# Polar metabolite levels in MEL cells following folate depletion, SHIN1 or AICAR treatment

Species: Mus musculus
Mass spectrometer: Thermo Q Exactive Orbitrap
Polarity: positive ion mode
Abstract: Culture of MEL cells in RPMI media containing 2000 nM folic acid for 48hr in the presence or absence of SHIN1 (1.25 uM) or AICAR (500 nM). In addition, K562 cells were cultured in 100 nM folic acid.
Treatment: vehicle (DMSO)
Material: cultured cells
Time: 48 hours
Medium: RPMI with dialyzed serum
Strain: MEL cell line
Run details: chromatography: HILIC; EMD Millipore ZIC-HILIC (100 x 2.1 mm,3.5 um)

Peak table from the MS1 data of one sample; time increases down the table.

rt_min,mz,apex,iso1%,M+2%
14.70,159.169,4.4e5,-,-
14.70,156.077,4.1e5,-,-
14.70,181.061,3.7e5,9,-
14.72,308.091,3.5e5,-,-
14.87,166.071,6.6e5,-,-
14.87,120.066,4.2e5,-,-
15.39,104.071,1.1e6,-,-
15.47,147.077,2.9e5,-,-
15.57,119.082,6.7e5,-,-
15.57,102.055,3.2e5,-,-
15.84,128.107,6.7e5,-,-
15.97,89.107,9.1e5,-,-
15.99,72.081,8.0e5,-,-
16.49,163.072,9.9e5,-,-
16.49,176.103,6.2e5,-,-
16.84,128.954,1.2e6,-,-
16.94,75.055,1.3e6,3,-
17.07,143.040,4.1e5,5,-
17.12,128.954,1.6e6,-,-
17.17,154.045,3.2e5,-,-
17.39,105.066,8.1e5,4,-
17.39,203.223,3.3e5,-,-
17.42,129.139,7.6e5,9,-
17.42,147.169,5.9e5,-,-
17.51,165.087,1.1e6,6,-
17.51,250.051,3.7e5,10,10
17.59,234.077,2.1e6,7,5
17.61,140.972,5.9e5,-,-
17.61,128.914,3.3e5,-,-
17.64,128.992,3.3e5,-,-
17.66,130.958,1.3e6,-,-
17.66,180.964,4.3e5,-,-
17.66,166.975,3.4e5,-,-
17.68,212.033,8.1e5,-,-
17.71,128.947,5.1e5,-,-
17.71,128.963,3.5e5,-,-
17.73,274.898,4.8e5,-,-
17.75,128.960,1.2e6,-,-
17.78,128.958,2.5e6,-,-
17.78,360.878,6.9e5,-,-
17.78,128.914,6.9e5,-,-
17.78,625.786,5.8e5,-,-
17.78,169.950,5.6e5,-,-
17.78,297.921,4.8e5,-,-
17.80,928.759,1.1e6,11,-
17.80,128.962,6.4e5,-,-
17.80,594.804,5.2e5,-,-
17.80,128.945,4.8e5,-,-
17.80,128.963,4.6e5,-,-
17.80,615.813,3.8e5,-,-
17.80,848.720,3.4e5,-,-
17.80,526.832,3.0e5,-,-
17.82,782.776,2.3e6,11,-
17.82,130.958,2.1e6,-,-
17.82,906.777,2.0e6,22,-
17.82,685.829,1.7e6,-,-
17.82,643.839,1.6e6,-,-
17.82,497.856,1.5e6,-,-
17.82,601.848,1.5e6,-,-
17.82,612.838,1.4e6,-,-
17.82,769.812,1.4e6,-,-
17.82,398.885,1.4e6,-,-
17.82,665.821,1.2e6,-,-
17.82,826.740,1.2e6,-,-
17.82,528.857,1.1e6,-,-
17.82,561.829,1.0e6,-,-
17.82,811.804,9.4e5,-,-
17.82,634.820,9.3e5,-,-
17.82,550.839,9.1e5,-,-
17.82,833.786,9.0e5,-,-
17.82,413.874,8.3e5,-,-
17.82,274.936,8.0e5,-,-
17.82,128.992,7.7e5,-,-
17.82,749.803,7.6e5,-,-
17.82,455.865,7.0e5,-,-
17.82,875.776,6.8e5,-,-
17.82,655.833,6.2e5,32,-
17.82,645.811,6.1e5,-,-
17.82,917.769,5.9e5,-,-
17.82,895.787,5.9e5,-,-
17.82,813.776,5.6e5,-,-
17.82,487.868,5.5e5,-,-
17.82,621.856,5.2e5,-,-
17.82,950.740,5.2e5,-,-
17.82,855.766,5.0e5,-,-
17.82,444.874,4.4e5,-,-
17.82,274.923,4.0e5,-,-
17.82,644.340,3.9e5,-,-
17.82,897.757,3.8e5,-,-
17.82,793.766,3.4e5,-,-
17.82,697.321,3.4e5,-,-
17.82,866.726,3.2e5,-,-
17.82,413.266,3.0e5,38,-
17.82,801.814,3.0e5,-,-
17.83,477.847,5.1e5,31,-
17.83,531.833,4.0e5,-,-
17.85,822.795,2.6e6,-,-
17.85,275.914,2.2e6,-,-
17.85,760.794,1.7e6,-,-
17.85,435.855,1.4e6,10,-
17.85,358.918,1.4e6,8,-
17.85,539.848,1.3e6,14,-
17.85,559.856,1.2e6,-,-
17.85,742.757,1.2e6,-,-
17.85,393.864,1.0e6,-,-
17.85,791.794,9.2e5,-,-
17.85,718.803,9.0e5,-,-
17.85,605.793,8.2e5,-,-
17.85,853.794,8.0e5,-,-
17.85,590.857,8.0e5,-,-
17.85,603.820,7.0e5,-,-
17.85,758.821,7.0e5,-,-
17.85,413.860,6.9e5,-,-
17.85,948.768,6.1e5,-,-
17.85,517.865,5.9e5,-,-
17.85,656.802,5.6e5,-,-
17.85,583.811,5.4e5,-,-
17.85,842.803,5.4e5,-,-
17.85,824.767,4.3e5,-,-
17.85,910.722,3.9e5,-,-
17.85,711.756,3.3e5,-,-
17.85,939.749,3.0e5,-,-
17.85,466.856,9.6e5,-,-
17.87,720.775,2.2e6,12,-
17.87,212.936,1.9e6,-,-
17.87,884.795,1.7e6,15,-
17.87,581.838,1.5e6,-,-
17.87,727.821,1.5e6,-,-
17.87,541.820,1.4e6,-,-
17.87,694.848,1.4e6,-,-
17.87,844.776,1.1e6,-,-
17.87,519.839,1.0e6,-,-
17.87,674.838,9.2e5,-,-
17.87,864.785,8.7e5,-,-
17.87,466.842,7.1e5,-,-
17.87,442.901,4.9e5,-,-
17.87,464.858,4.9e5,-,-
17.87,740.785,4.9e5,-,-
17.87,886.765,4.5e5,-,-
17.87,465.887,4.5e5,-,-
17.87,870.703,4.4e5,-,-
17.87,663.848,4.2e5,-,-
17.87,540.349,3.5e5,53,-
17.87,655.331,3.3e5,-,-
17.87,624.330,3.1e5,-,-
17.90,420.867,2.5e6,-,-
17.90,800.812,2.1e6,-,-
17.90,354.895,2.0e6,-,-
17.90,804.759,1.6e6,-,-
17.90,610.865,1.6e6,9,-
17.90,764.739,1.5e6,-,-
17.90,276.914,1.4e6,-,-
17.90,696.820,1.2e6,-,-
17.90,623.829,1.2e6,-,-
17.90,780.803,1.1e6,-,-
17.90,342.886,1.1e6,-,-
17.90,968.777,8.8e5,-,-
17.90,778.830,7.2e5,-,-
17.90,990.760,6.8e5,-,-
17.90,937.777,5.8e5,-,-
17.90,866.760,5.3e5,-,-
17.90,170.950,4.5e5,-,-
17.90,932.705,4.2e5,-,-
17.90,770.314,4.2e5,-,-
17.90,709.784,4.0e5,-,-
17.90,959.758,3.6e5,-,-
17.90,340.861,3.5e5,-,-
17.90,102.974,3.5e5,-,-
17.90,728.322,3.5e5,-,-
17.90,499.828,9.6e5,-,-
17.92,235.921,2.7e6,-,-
17.92,698.766,1.5e6,-,-
17.92,236.922,1.4e6,-,-
17.92,447.850,1.3e6,-,-
17.92,707.812,1.1e6,-,-
17.92,553.815,7.8e5,52,-
17.92,234.908,6.9e5,-,-
17.92,448.851,6.4e5,-,-
17.92,687.802,6.4e5,-,-
17.92,771.784,6.2e5,-,-
17.92,954.686,6.1e5,-,-
17.92,729.794,5.7e5,-,-
17.92,667.793,4.8e5,-,-
17.92,699.796,4.7e5,-,-
17.92,823.797,4.2e5,-,-
17.92,659.778,4.1e5,-,-
17.92,91.717,3.2e5,-,-
17.92,466.887,3.1e5,-,-
17.92,340.904,3.1e5,-,-
17.92,883.761,3.0e5,-,-
17.94,78.956,1.0e6,-,-
17.94,128.915,7.3e5,-,-
17.94,527.887,4.1e5,-,-
17.94,637.796,3.5e5,57,-
17.94,819.791,3.4e5,-,-
17.94,686.331,2.9e5,-,-
17.95,426.869,3.3e5,-,-
17.97,128.948,2.1e6,-,-
17.97,802.785,6.8e5,-,-
17.97,693.816,4.5e5,-,-
